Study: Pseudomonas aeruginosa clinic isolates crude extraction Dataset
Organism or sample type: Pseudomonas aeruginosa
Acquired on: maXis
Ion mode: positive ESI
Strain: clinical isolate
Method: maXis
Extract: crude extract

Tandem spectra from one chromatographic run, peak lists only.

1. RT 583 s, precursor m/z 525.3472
{525.346, 3958} {457.314, 440} {390.864, 305} {322.858, 422} {316.196, 323} {315.176, 485} {314.176, 3069} {313.173, 10000} {313.008, 323} {312.164, 906} {287.142, 983} {286.145, 2028} {285.142, 9590} {284.138, 498} {263.813, 372} {263.190, 861} {251.131, 314} {235.162, 969} {201.879, 417}

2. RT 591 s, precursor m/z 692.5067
{689.381, 334} {553.500, 1290} {552.495, 4624} {551.491, 10000} {549.479, 345} {516.282, 319} {474.820, 355} {397.285, 397} {376.882, 340} {354.160, 355} {352.231, 329} {314.265, 502} {313.268, 1217} {282.273, 726} {257.241, 313} {254.245, 345} {239.231, 1196} {222.224, 439} {218.918, 392} {216.919, 742} {215.063, 360} {142.023, 360}

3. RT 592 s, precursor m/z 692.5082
{690.933, 373} {689.369, 361} {617.365, 325} {553.499, 1185} {552.494, 4587} {551.489, 10000} {551.299, 325} {473.438, 349} {433.481, 409} {408.487, 403} {399.882, 355} {390.177, 331} {372.320, 469} {313.264, 499} {282.273, 956} {281.978, 331} {239.230, 1274} {226.943, 529} {173.072, 331} {151.149, 331} {109.099, 319} {100.056, 409}

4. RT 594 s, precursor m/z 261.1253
{261.126, 2393} {248.125, 2541} {245.108, 990} {220.094, 957} {218.221, 709} {216.093, 776} {204.093, 726} {189.074, 726} {188.065, 2260} {181.165, 743} {176.064, 2376} {175.059, 10000} {163.054, 858} {159.055, 1040} {153.183, 957} {147.064, 2194} {134.055, 875} {133.046, 875} {131.073, 858} {130.023, 891} {114.911, 776} {78.928, 1007}

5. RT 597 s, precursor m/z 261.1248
{261.127, 2603} {253.101, 654} {248.998, 817} {245.119, 872} {234.103, 790} {224.868, 790} {215.156, 858} {199.116, 668} {189.067, 858} {188.063, 1880} {177.063, 681} {176.063, 750} {175.058, 10000} {162.055, 735} {149.068, 804} {148.069, 695} {147.063, 2070} {146.054, 790} {134.055, 831} {130.060, 1376} {109.060, 831} {45.959, 709}

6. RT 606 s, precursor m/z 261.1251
{261.121, 5168} {249.140, 1567} {248.128, 1186} {246.113, 1271} {232.086, 1144} {230.091, 1144} {228.807, 1144} {225.014, 1059} {224.966, 1186} {201.120, 1144} {189.069, 1229} {188.063, 3453} {177.063, 1038} {176.063, 4320} {175.058, 10000} {175.023, 1207} {157.889, 1165} {147.060, 3049} {146.058, 1695} {131.066, 1441} {119.076, 1250} {57.073, 1038}

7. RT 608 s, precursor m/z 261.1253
{261.124, 4595} {259.127, 1318} {255.995, 885} {248.124, 1224} {247.106, 1017} {245.116, 961} {235.123, 1074} {234.121, 904} {204.058, 1055} {202.074, 998} {200.103, 1111} {192.992, 1299} {190.075, 923} {189.072, 2072} {188.064, 2637} {176.063, 2034} {175.059, 10000} {172.109, 961} {147.065, 2222} {146.060, 1055} {91.103, 961} {80.954, 1055}

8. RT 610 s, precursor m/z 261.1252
{261.123, 3513} {258.135, 1054} {249.136, 1157} {248.120, 2460} {227.749, 1116} {217.065, 1261} {216.108, 1550} {208.104, 1013} {206.132, 1136} {191.088, 1384} {188.066, 4980} {187.051, 1054} {176.060, 2563} {175.058, 10000} {162.047, 1033} {137.105, 1219} {133.046, 1261} {122.873, 1136} {120.078, 1033} {111.937, 1095} {106.964, 1178} {68.989, 1095}

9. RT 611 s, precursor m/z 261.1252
{261.124, 2282} {248.124, 1087} {246.116, 874} {245.966, 1034} {245.103, 1016} {244.132, 927} {233.111, 1195} {214.788, 820} {201.114, 713} {188.065, 1551} {183.103, 749} {177.065, 802} {176.061, 1748} {175.059, 10000} {162.053, 1016} {159.068, 963} {147.066, 856} {146.055, 1480} {129.172, 909} {111.934, 767} {70.977, 1070} {56.981, 785}

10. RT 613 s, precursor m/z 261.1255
{261.125, 2197} {248.123, 1233} {246.113, 2101} {244.157, 1041} {232.104, 1001} {226.032, 1348} {188.119, 1079} {188.070, 2812} {176.060, 1907} {175.058, 10000} {174.931, 886} {168.072, 1638} {160.963, 1079} {152.826, 1060} {148.059, 1021} {147.064, 1638} {146.057, 3216} {140.187, 1233} {130.065, 1271} {123.037, 963} {111.103, 1098} {63.014, 1503}

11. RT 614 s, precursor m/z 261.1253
{261.124, 5361} {249.126, 1069} {248.123, 2622} {247.123, 1896} {246.106, 1049} {219.093, 1572} {204.073, 1069} {190.077, 988} {190.050, 1129} {189.075, 1210} {188.071, 1371} {177.071, 1331} {176.060, 2137} {175.058, 10000} {169.036, 1069} {152.195, 1109} {148.072, 1250} {147.063, 1794} {146.057, 1976} {134.048, 1089} {126.892, 1089} {95.917, 988}

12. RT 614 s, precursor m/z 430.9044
{429.301, 1229} {402.846, 665} {388.226, 797} {387.173, 714} {359.125, 631} {344.258, 648} {313.160, 665} {302.872, 731} {300.871, 698} {294.134, 997} {263.151, 665} {256.884, 665} {230.915, 781} {227.944, 814} {226.946, 3838} {184.881, 681} {159.958, 648} {158.960, 10000} {137.079, 781} {111.075, 847} {90.974, 1810} {60.980, 764}

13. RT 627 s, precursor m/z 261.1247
{255.239, 956} {248.126, 989} {231.111, 778} {220.089, 956} {218.098, 891} {204.098, 1167} {202.081, 1588} {198.004, 1167} {189.071, 713} {188.818, 843} {188.066, 4521} {176.109, 972} {176.063, 1702} {175.058, 10000} {159.063, 794} {158.061, 762} {153.038, 826} {148.068, 940} {147.061, 2042} {146.056, 1766} {105.030, 762} {81.047, 972}

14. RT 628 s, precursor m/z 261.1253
{261.123, 3877} {259.121, 1143} {249.158, 872} {248.130, 1124} {247.125, 969} {247.096, 988} {246.122, 1240} {245.115, 1182} {240.041, 969} {234.106, 988} {209.191, 853} {208.165, 1008} {203.088, 892} {190.077, 930} {181.044, 1066} {176.063, 2983} {175.059, 10000} {164.977, 1008} {147.064, 1008} {146.055, 1008} {130.066, 1066} {104.048, 1124}

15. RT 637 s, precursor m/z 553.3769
{553.377, 1092} {551.620, 608} {551.352, 580} {490.825, 463} {487.455, 387} {481.249, 387} {472.569, 408} {446.090, 373} {315.173, 394} {314.176, 2212} {313.173, 10000} {298.911, 380} {264.196, 691} {263.193, 726} {252.213, 470} {244.742, 366} {242.946, 394} {226.948, 677} {217.083, 401} {216.915, 705} {200.956, 463} {158.962, 587}

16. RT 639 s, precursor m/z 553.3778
{553.378, 4788} {551.827, 537} {551.611, 537} {551.347, 679} {474.543, 584} {467.339, 584} {434.111, 660} {385.213, 556} {362.920, 565} {315.167, 679} {314.180, 2054} {313.173, 10000} {312.161, 500} {312.048, 565} {298.039, 556} {284.804, 575} {281.280, 641} {276.927, 528} {265.149, 537} {263.190, 1320} {216.919, 923} {186.828, 547}

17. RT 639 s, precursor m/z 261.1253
{261.127, 3962} {248.126, 1848} {233.101, 2152} {232.110, 1067} {231.099, 895} {218.089, 1390} {206.152, 1047} {188.068, 2476} {187.056, 1257} {186.051, 1295} {182.947, 933} {176.060, 2896} {175.058, 10000} {147.067, 933} {146.057, 1562} {144.078, 1086} {142.180, 1448} {104.141, 1067} {99.107, 952} {94.054, 972} {74.904, 1143} {69.088, 1028}

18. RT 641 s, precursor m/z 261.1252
{261.124, 2091} {248.128, 1953} {245.115, 1617} {244.169, 1282} {243.942, 1361} {234.130, 1105} {234.109, 1144} {202.086, 1105} {189.077, 2288} {188.065, 2622} {176.061, 3530} {175.058, 10000} {173.000, 1046} {172.068, 1085} {148.069, 1223} {147.066, 2288} {145.088, 986} {134.085, 1262} {121.916, 1124} {115.054, 1025} {111.136, 1006} {82.042, 1203}

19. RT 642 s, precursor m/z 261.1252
{249.124, 1230} {248.124, 1611} {247.134, 1208} {246.044, 1252} {245.091, 1320} {233.102, 1141} {221.806, 1432} {189.070, 2305} {188.081, 1700} {178.065, 1096} {176.062, 4988} {175.059, 10000} {165.038, 1544} {159.854, 1119} {158.084, 1186} {147.067, 1365} {146.059, 1410} {134.055, 1387} {133.053, 1343} {130.062, 1387} {129.057, 1655} {124.941, 1096}

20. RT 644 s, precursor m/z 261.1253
{261.123, 1798} {258.116, 1027} {248.126, 1113} {247.128, 925} {246.112, 736} {245.110, 788} {244.095, 822} {241.127, 839} {233.115, 770} {203.082, 788} {200.108, 976} {198.985, 959} {188.063, 1455} {179.123, 959} {176.061, 1506} {175.058, 10000} {174.957, 942} {174.053, 1027} {147.066, 770} {146.055, 2432} {130.061, 1010} {78.073, 822}

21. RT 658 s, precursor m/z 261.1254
{261.129, 4989} {248.122, 1328} {247.128, 984} {247.103, 916} {241.794, 916} {223.126, 939} {218.130, 961} {188.061, 1350} {184.070, 1556} {177.063, 961} {176.061, 3365} {175.058, 10000} {162.052, 1053} {161.023, 984} {149.153, 1076} {147.064, 1305} {137.000, 984} {117.057, 1282} {102.035, 1694} {88.099, 1007} {84.048, 1282} {69.990, 1442}

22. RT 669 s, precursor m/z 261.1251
{261.125, 2305} {248.124, 1682} {247.128, 779} {246.119, 826} {242.156, 748} {206.095, 981} {200.100, 748} {189.075, 2134} {188.064, 1636} {185.111, 872} {177.071, 810} {176.064, 1885} {175.058, 10000} {173.170, 872} {161.046, 981} {160.176, 795} {147.069, 1526} {147.049, 779} {146.059, 997} {134.053, 795} {100.851, 857} {84.085, 748}

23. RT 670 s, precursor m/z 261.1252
{261.129, 1921} {259.210, 1169} {249.124, 1253} {248.126, 1294} {247.128, 1461} {221.019, 1065} {203.082, 1211} {189.067, 1044} {188.066, 1148} {187.857, 1504} {176.063, 2129} {175.060, 10000} {170.129, 1065} {170.090, 1399} {162.057, 1399} {160.111, 1273} {155.062, 1127} {147.070, 1044} {146.059, 1065} {125.946, 1190} {120.871, 1065} {93.052, 1253}

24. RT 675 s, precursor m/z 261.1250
{261.128, 2311} {259.213, 878} {248.122, 1618} {247.181, 1263} {246.119, 1002} {245.113, 1295} {235.084, 709} {189.071, 1756} {188.068, 1155} {186.035, 971} {177.063, 817} {176.074, 1510} {175.058, 10000} {174.046, 709} {163.054, 909} {147.063, 2003} {146.061, 1110} {144.078, 709} {143.073, 878} {135.084, 739} {76.005, 986} {45.068, 770}

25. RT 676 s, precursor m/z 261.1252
{261.122, 1926} {248.113, 1147} {247.116, 3372} {246.128, 1422} {232.104, 2087} {230.091, 1193} {207.101, 1169} {200.101, 1193} {194.113, 1307} {189.075, 1216} {188.065, 3762} {177.065, 1307} {175.058, 10000} {174.881, 1124} {165.983, 1169} {158.131, 1193} {158.061, 1147} {152.119, 1537} {147.078, 1307} {146.055, 3188} {144.966, 1147} {119.071, 1720}

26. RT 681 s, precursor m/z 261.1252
{261.124, 1075} {248.125, 1932} {245.114, 1772} {244.166, 976} {243.933, 1016} {243.098, 1295} {234.121, 976} {232.195, 1116} {232.098, 936} {189.075, 1135} {188.065, 3545} {176.058, 916} {175.058, 10000} {147.065, 1952} {144.059, 1235} {130.062, 2390} {128.935, 1075} {124.888, 1693} {120.002, 1116} {110.032, 1016} {52.002, 1056} {47.931, 956}

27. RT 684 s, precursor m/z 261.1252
{261.126, 5745} {259.217, 1155} {259.053, 1017} {258.823, 1539} {248.118, 962} {247.135, 1731} {246.124, 1456} {245.118, 1374} {236.947, 1237} {234.115, 1704} {216.755, 990} {189.069, 1237} {188.068, 1347} {176.060, 2748} {175.059, 10000} {174.053, 1319} {161.893, 1100} {147.066, 2556} {131.066, 1539} {104.046, 1292} {91.033, 1182} {83.039, 1429}

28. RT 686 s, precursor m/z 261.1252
{261.129, 1584} {248.126, 2042} {247.131, 1250} {246.116, 1187} {245.116, 1166} {234.109, 1208} {233.102, 1749} {189.077, 1333} {188.064, 3000} {181.076, 1187} {177.057, 1375} {176.065, 2416} {175.058, 10000} {162.052, 1396} {160.164, 1416} {147.061, 1354} {146.057, 1500} {144.834, 1063} {121.844, 1104} {118.991, 1146} {113.934, 1250} {61.912, 1104}

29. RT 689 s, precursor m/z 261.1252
{261.122, 7004} {259.121, 1406} {247.125, 1713} {245.109, 1499} {244.950, 1774} {243.893, 1743} {216.093, 1406} {214.127, 1438} {190.113, 1469} {188.064, 4435} {181.068, 1652} {177.067, 2264} {176.062, 4435} {175.058, 10000} {174.064, 1530} {158.054, 1499} {147.067, 2508} {146.057, 1866} {134.057, 1499} {118.060, 1836} {108.079, 1346} {99.073, 1743}

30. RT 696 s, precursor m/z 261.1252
{261.126, 1769} {248.125, 1810} {247.130, 1242} {245.106, 947} {231.018, 1621} {225.020, 1200} {200.100, 1031} {189.072, 1284} {188.064, 1726} {186.057, 1095} {177.012, 1074} {176.063, 2295} {175.059, 10000} {174.954, 927} {149.053, 1179} {148.069, 1537} {147.825, 1305} {147.064, 2106} {146.057, 1453} {124.133, 1074} {102.037, 1031} {90.053, 1327}
